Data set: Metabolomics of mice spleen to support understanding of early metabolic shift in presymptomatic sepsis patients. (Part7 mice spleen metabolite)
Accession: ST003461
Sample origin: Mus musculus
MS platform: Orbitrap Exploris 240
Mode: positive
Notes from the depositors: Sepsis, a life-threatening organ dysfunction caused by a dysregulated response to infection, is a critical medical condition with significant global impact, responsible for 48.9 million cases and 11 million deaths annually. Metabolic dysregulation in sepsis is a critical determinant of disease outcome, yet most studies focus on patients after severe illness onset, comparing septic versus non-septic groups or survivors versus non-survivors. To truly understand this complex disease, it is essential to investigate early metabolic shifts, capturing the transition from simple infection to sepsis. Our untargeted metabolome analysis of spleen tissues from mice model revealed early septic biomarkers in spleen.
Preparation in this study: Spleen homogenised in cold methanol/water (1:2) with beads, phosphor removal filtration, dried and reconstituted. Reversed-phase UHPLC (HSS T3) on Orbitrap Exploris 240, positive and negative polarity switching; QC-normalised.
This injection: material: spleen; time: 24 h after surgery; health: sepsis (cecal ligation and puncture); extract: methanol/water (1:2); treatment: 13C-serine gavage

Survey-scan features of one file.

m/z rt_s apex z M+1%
301.150 298 3.4e5 - -
384.703 298 2.5e6 2 37
176.092 298 1.9e6 - -
482.236 298 1.9e6 1 18
483.265 298 1.3e6 - -
231.134 298 8.5e5 - -
607.319 298 5.9e5 - -
144.065 298 5.5e5 - -
399.709 298 3.6e5 - -
374.240 298 3.2e5 - -
723.892 298 3.2e5 - -
240.650 299 3.2e6 2 24
725.946 299 2.8e6 2 70
480.293 299 2.0e6 - -
852.960 299 1.2e6 2 87
368.229 299 8.0e5 - -
426.984 299 6.5e5 - -
427.233 299 5.2e5 - -
357.225 299 4.1e5 - -
290.171 299 3.6e5 - -
253.067 299 3.5e5 - -
489.303 299 3.3e5 - -
260.160 300 1.5e6 1 14
397.220 300 1.5e6 - -
291.119 300 1.1e6 - -
136.076 300 9.4e5 - -
225.121 300 8.7e5 - -
273.108 300 8.6e5 - -
261.084 300 4.7e5 - -
171.113 300 4.1e5 - -
405.228 300 3.1e5 - -
263.124 300 2.6e6 - -
448.277 300 2.2e6 1 21
126.066 300 9.5e5 - -
389.251 300 8.1e5 - -
635.380 300 7.2e5 - -
402.246 300 6.2e5 - -
320.182 300 5.4e5 - -
336.096 300 5.3e5 - -
338.182 300 5.2e5 - -
315.166 300 4.9e5 - -
793.723 300 3.8e5 2 112
628.803 300 3.5e5 - -
268.127 301 3.3e6 - -
157.097 301 2.1e6 - -
70.065 301 7.6e5 - -
635.581 301 7.4e5 - -
147.076 301 6.9e5 - -
635.180 301 5.6e5 - -
793.974 301 5.0e5 2 77
284.101 301 4.7e5 - -
635.781 301 4.0e5 - -
493.290 301 3.4e5 - -
72.081 301 3.1e5 - -
326.183 302 1.6e6 1 15
359.265 302 1.3e6 - -
441.209 302 1.2e6 - -
436.272 302 1.1e6 2 57
340.198 302 8.1e5 - -
317.218 302 5.2e5 - -
308.150 302 4.8e5 - -
387.272 302 3.3e6 1 17
359.240 302 1.4e6 - -
514.226 302 1.1e6 - -
347.229 302 6.6e5 - -
459.293 302 5.7e5 - -
437.250 302 4.7e5 - -
383.204 302 3.3e5 - -
262.165 303 2.6e6 1 13
370.209 303 2.0e6 1 19
529.225 303 1.6e6 - -
310.176 303 1.1e6 1 17
659.378 303 1.1e6 2 67
187.108 303 9.2e5 - -
460.288 303 6.2e5 - -
439.921 303 4.0e5 - -
398.203 303 3.8e5 - -
369.013 303 3.7e5 - -
138.043 303 3.4e5 - -
291.070 304 2.9e6 1 15
258.145 304 1.2e6 1 14
412.248 304 9.4e5 2 54
540.848 304 9.3e5 2 54
638.410 304 8.4e5 - -
307.044 304 8.3e5 1 12
478.269 304 6.3e5 2 45
359.193 304 5.8e5 - -
416.287 304 4.3e5 - -
388.255 304 3.8e5 - -
217.118 304 1.5e6 - -
587.351 304 1.3e6 2 67
492.334 304 7.2e5 2 59
391.903 304 5.1e5 3 72
201.123 305 3.1e6 1 11
274.176 305 2.4e6 1 14
345.225 305 2.1e6 1 16
391.719 305 1.2e6 - -
417.246 305 1.1e6 1 22
199.144 305 6.9e5 - -
272.694 305 5.7e5 - -
501.266 305 5.1e5 - -
544.382 305 5.0e5 - -
307.122 305 4.9e5 - -
402.271 306 2.4e6 1 18
314.091 306 2.3e6 2 26
630.998 306 1.7e6 3 111
437.772 306 9.1e5 2 44
627.175 306 7.8e5 1 34
223.118 306 7.5e5 1 9
333.156 306 6.5e5 - -
421.722 306 4.7e5 2 50
315.095 306 4.4e5 - -
245.100 306 3.6e5 - -
359.265 306 1.6e6 1 18
269.113 306 1.6e6 1 13
303.166 306 1.4e6 - -
374.240 306 5.4e5 - -
446.236 306 5.2e5 - -
529.273 306 3.6e5 - -
488.235 307 1.8e6 1 22
326.182 307 1.4e6 - -
306.081 307 1.4e6 1 12
331.234 307 1.3e6 1 16
418.231 307 6.9e5 2 52
331.198 307 6.7e5 - -
276.138 307 5.9e5 - -
435.740 307 5.7e5 - -
399.259 307 3.3e5 - -
322.055 307 3.3e5 - -
271.075 307 3.0e5 - -
332.182 308 2.5e6 1 15
361.245 308 2.3e6 1 17
225.121 308 1.6e6 - -
596.268 308 6.1e5 - -
556.236 308 5.8e5 - -
401.214 308 4.5e5 - -
427.252 308 3.5e5 - -
442.277 308 3.4e5 - -
508.287 308 3.2e5 - -
484.954 308 2.1e6 3 76
732.954 308 1.2e6 2 81
507.979 308 8.9e5 3 87
726.927 308 7.9e5 2 78
546.806 308 7.6e5 2 61
207.080 308 7.3e5 - -
342.166 308 6.2e5 - -
617.974 308 4.7e5 - -
772.215 308 4.7e5 2 66
286.176 308 4.2e5 - -
430.228 308 4.2e5 - -
618.174 308 4.1e5 - -
761.464 308 3.9e5 - -
771.964 308 3.9e5 2 116
340.719 308 3.6e5 - -
364.873 308 3.6e5 3 64
617.773 308 3.3e5 - -
618.376 308 3.1e5 - -
440.261 308 3.0e5 - -
151.096 309 2.2e6 1 6
488.972 309 2.2e6 3 81
241.118 309 1.5e6 - -
444.779 309 1.2e6 2 63
268.127 309 1.1e6 - -
89.060 309 8.0e5 - -
239.103 309 7.9e5 - -
147.076 309 7.0e5 - -
229.118 309 6.1e5 - -
261.144 309 5.7e5 - -
258.174 309 3.7e5 - -
528.800 309 3.1e5 2 89
258.145 310 1.1e6 - -
296.124 310 1.1e6 - -
240.134 310 9.8e5 - -
368.229 310 7.1e5 - -
245.113 310 6.5e5 - -
381.213 310 6.4e5 1 18
666.386 310 1.5e6 2 82
259.129 310 1.3e6 - -
455.225 310 4.2e5 1 27
403.230 310 3.4e5 - -
551.304 311 2.7e6 - -
187.108 311 2.4e6 1 8
467.225 311 2.0e6 1 25
90.055 311 1.7e6 - -
544.255 311 1.5e6 - -
114.055 311 9.4e5 - -
444.593 311 8.2e5 - -
177.087 311 7.7e5 - -
314.111 311 7.7e5 - -
203.103 311 5.5e5 - -
619.354 311 5.5e5 2 57
369.140 311 5.1e5 - -
138.043 311 4.9e5 - -
495.290 311 4.7e5 - -
490.287 311 4.3e5 - -
345.225 311 3.7e5 - -
279.166 311 3.0e5 - -
253.118 312 2.0e6 1 13
573.648 312 1.8e6 3 92
291.049 312 1.1e6 1 11
